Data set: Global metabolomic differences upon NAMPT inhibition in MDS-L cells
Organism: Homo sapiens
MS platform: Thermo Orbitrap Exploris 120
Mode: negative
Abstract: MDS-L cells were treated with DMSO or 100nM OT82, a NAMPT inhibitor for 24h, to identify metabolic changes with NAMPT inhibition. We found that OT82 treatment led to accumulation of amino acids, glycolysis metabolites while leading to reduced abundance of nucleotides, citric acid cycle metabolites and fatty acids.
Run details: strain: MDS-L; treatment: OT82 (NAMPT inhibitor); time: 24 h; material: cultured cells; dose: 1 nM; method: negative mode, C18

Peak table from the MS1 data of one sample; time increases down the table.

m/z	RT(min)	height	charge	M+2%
129.056	0.80	2.0e5	-	-
316.984	0.80	1.9e5	-	-
587.982	0.80	1.8e5	-	-
688.945	0.80	1.8e5	-	-
647.972	0.80	1.7e5	-	-
688.974	0.80	1.6e5	-	-
690.949	0.80	1.2e5	-	-
755.976	0.80	1.1e5	-	-
686.955	0.80	1.1e5	-	-
865.029	0.80	3.5e5	-	-
787.988	0.80	3.4e5	-	-
739.979	0.80	3.3e5	1	-
961.047	0.80	3.2e5	-	-
702.970	0.80	3.1e5	-	-
623.982	0.80	3.0e5	-	-
198.075	0.80	2.9e5	-	-
825.976	0.80	2.8e5	-	-
866.977	0.80	2.8e5	-	-
698.977	0.80	2.8e5	-	-
545.973	0.80	2.7e5	-	-
764.977	0.80	2.6e5	1	-
594.962	0.80	2.5e5	-	-
546.962	0.80	2.5e5	-	-
616.497	0.80	2.4e5	-	-
594.990	0.80	2.3e5	-	-
768.021	0.80	2.3e5	-	-
869.991	0.80	2.2e5	-	-
606.998	0.80	2.2e5	-	-
75.009	0.80	2.0e5	-	-
93.021	0.80	2.0e5	-	-
837.957	0.80	1.8e5	-	-
922.975	0.80	1.7e5	-	-
874.968	0.80	1.6e5	-	-
710.480	0.80	1.6e5	-	-
966.959	0.80	1.5e5	-	-
903.985	0.80	1.5e5	-	-
785.477	0.80	1.4e5	-	-
672.990	0.80	1.4e5	-	-
956.972	0.80	1.3e5	-	-
826.477	0.80	1.3e5	-	-
781.483	0.80	1.2e5	-	-
814.018	0.80	1.2e5	-	-
621.469	0.80	1.1e5	-	-
294.094	0.81	3.5e5	-	-
676.964	0.81	3.3e5	-	-
458.100	0.81	3.1e5	-	-
705.985	0.81	3.1e5	-	-
727.019	0.81	2.9e5	-	-
912.951	0.81	2.7e5	-	-
630.960	0.81	2.5e5	-	-
540.103	0.81	2.5e5	-	-
600.970	0.81	2.4e5	-	-
579.966	0.81	2.0e5	-	-
818.968	0.81	1.9e5	-	-
622.106	0.81	1.9e5	-	-
904.964	0.81	1.7e5	-	-
955.988	0.81	1.6e5	-	-
947.032	0.81	1.6e5	-	-
809.524	0.81	1.5e5	-	-
676.993	0.81	1.5e5	-	-
836.008	0.81	1.5e5	-	-
872.036	0.81	1.4e5	-	-
777.966	0.81	1.4e5	-	-
937.502	0.81	1.2e5	-	-
881.003	0.81	1.2e5	-	-
662.471	0.81	1.0e5	-	-
879.460	0.81	9.6e4	-	-
650.013	0.81	3.8e5	-	-
586.974	0.81	3.4e5	-	-
404.004	0.81	3.1e5	-	-
758.967	0.81	3.0e5	-	-
862.004	0.81	3.0e5	-	-
798.045	0.81	2.9e5	-	-
802.014	0.81	2.8e5	-	-
817.009	0.81	2.7e5	-	-
843.016	0.81	2.5e5	-	-
860.995	0.81	2.2e5	-	-
264.016	0.81	2.2e5	-	-
691.492	0.81	2.1e5	-	-
695.963	0.81	2.1e5	-	-
862.984	0.81	2.0e5	-	-
698.500	0.81	2.0e5	-	-
884.017	0.81	2.0e5	-	-
606.971	0.81	1.9e5	-	-
751.482	0.81	1.9e5	-	-
359.998	0.81	1.9e5	-	-
601.979	0.81	1.8e5	-	-
934.955	0.81	1.7e5	-	-
776.008	0.81	1.7e5	-	-
575.496	0.81	1.7e5	-	-
895.998	0.81	1.6e5	2	-
142.996	0.81	1.6e5	-	-
780.503	0.81	1.6e5	-	-
703.028	0.81	1.5e5	-	-
849.982	0.81	1.3e5	-	-
733.015	0.81	1.1e5	-	-
756.932	0.81	9.2e4	-	-
821.982	0.82	2.8e5	-	-
832.983	0.82	2.8e5	-	-
743.973	0.82	2.8e5	-	-
850.024	0.82	2.8e5	-	-
885.965	0.82	2.7e5	-	-
657.976	0.82	2.6e5	-	-
828.990	0.82	2.5e5	-	-
940.014	0.82	2.4e5	-	-
799.000	0.82	2.1e5	-	-
810.001	0.82	1.9e5	-	-
747.489	0.82	1.7e5	-	-
703.473	0.82	1.7e5	-	-
840.972	0.82	1.6e5	-	-
620.980	0.82	1.4e5	-	-
628.982	0.82	1.3e5	-	-
735.006	0.82	1.3e5	-	-
616.960	0.82	1.3e5	-	-
814.976	0.82	1.0e5	-	-
707.989	0.82	8.5e4	-	-
791.982	0.82	3.1e5	2	-
761.013	0.82	2.2e5	-	-
755.954	0.82	2.2e5	-	-
792.964	0.82	1.9e5	2	-
720.011	0.82	1.9e5	-	-
732.494	0.82	1.9e5	-	-
891.026	0.82	1.8e5	-	-
845.943	0.82	1.8e5	-	-
322.001	0.82	1.8e5	-	-
683.982	0.82	1.7e5	-	-
838.044	0.82	1.6e5	-	-
768.522	0.82	1.6e5	-	-
899.013	0.82	1.6e5	-	-
760.972	0.82	1.3e5	-	-
568.965	0.82	9.1e4	-	-
784.974	0.83	2.9e5	-	-
717.967	0.83	2.8e5	-	-
799.969	0.83	2.7e5	-	-
773.495	0.83	2.1e5	-	-
706.487	0.83	1.8e5	-	-
679.010	0.83	1.7e5	-	-
837.979	0.83	1.5e5	-	-
785.953	0.83	1.4e5	-	-
650.968	0.83	1.3e5	-	-
744.952	0.83	1.3e5	-	-
881.973	0.83	1.0e5	-	-
691.970	0.83	9.8e4	-	-
897.947	0.83	8.1e4	-	-
661.969	0.83	3.8e5	-	-
306.981	0.83	3.3e5	-	-
910.993	0.83	2.4e5	-	-
500.977	0.83	2.2e5	-	-
669.479	0.83	1.8e5	-	-
650.490	0.83	1.7e5	-	-
602.977	0.83	1.5e5	-	-
720.950	0.83	1.4e5	-	-
821.505	0.83	1.3e5	-	-
915.965	0.83	1.2e5	-	-
121.030	0.83	1.1e5	-	-
722.939	0.83	9.8e4	-	-
851.004	0.83	9.6e4	-	-
963.977	0.83	8.8e4	-	-
479.978	0.83	7.9e4	-	-
582.980	0.83	3.5e5	-	-
873.985	0.83	2.7e5	-	-
669.957	0.83	2.5e5	-	-
809.022	0.83	2.5e5	-	-
722.966	0.83	1.9e5	-	-
788.968	0.83	1.5e5	-	-
822.983	0.83	1.4e5	-	-
628.478	0.83	1.4e5	-	-
903.508	0.83	1.4e5	-	-
893.953	0.83	1.2e5	-	-
859.968	0.83	1.2e5	-	-
640.964	0.83	1.1e5	-	-
462.938	0.83	1.0e5	-	-
66.010	0.83	9.8e4	-	-
87.009	0.83	8.8e4	-	-
813.995	0.84	2.9e5	-	-
925.019	0.84	2.1e5	-	-
744.475	0.84	1.7e5	-	-
609.489	0.84	1.5e5	-	-
665.486	0.84	1.5e5	-	-
919.959	0.84	1.3e5	-	-
122.025	0.84	7.9e4	-	-
900.929	0.84	7.2e4	-	-
740.958	0.84	2.8e5	-	-
780.981	0.84	2.2e5	-	-
404.998	0.84	1.9e5	-	-
732.971	0.84	1.9e5	-	-
860.937	0.84	1.6e5	-	-
815.943	0.84	1.1e5	-	-
100.010	0.84	9.6e4	-	-
658.955	0.85	2.7e5	-	-
770.948	0.85	1.8e5	-	-
158.989	0.85	8.6e4	-	-
587.953	0.85	1.1e5	-	-
616.944	0.85	1.1e5	-	-
124.040	0.85	7.4e4	-	-
142.975	0.86	2.3e5	-	-
494.949	0.86	2.1e5	-	-
428.977	0.86	2.0e5	-	-
278.986	0.86	2.0e5	-	-
238.994	0.86	1.8e5	-	-
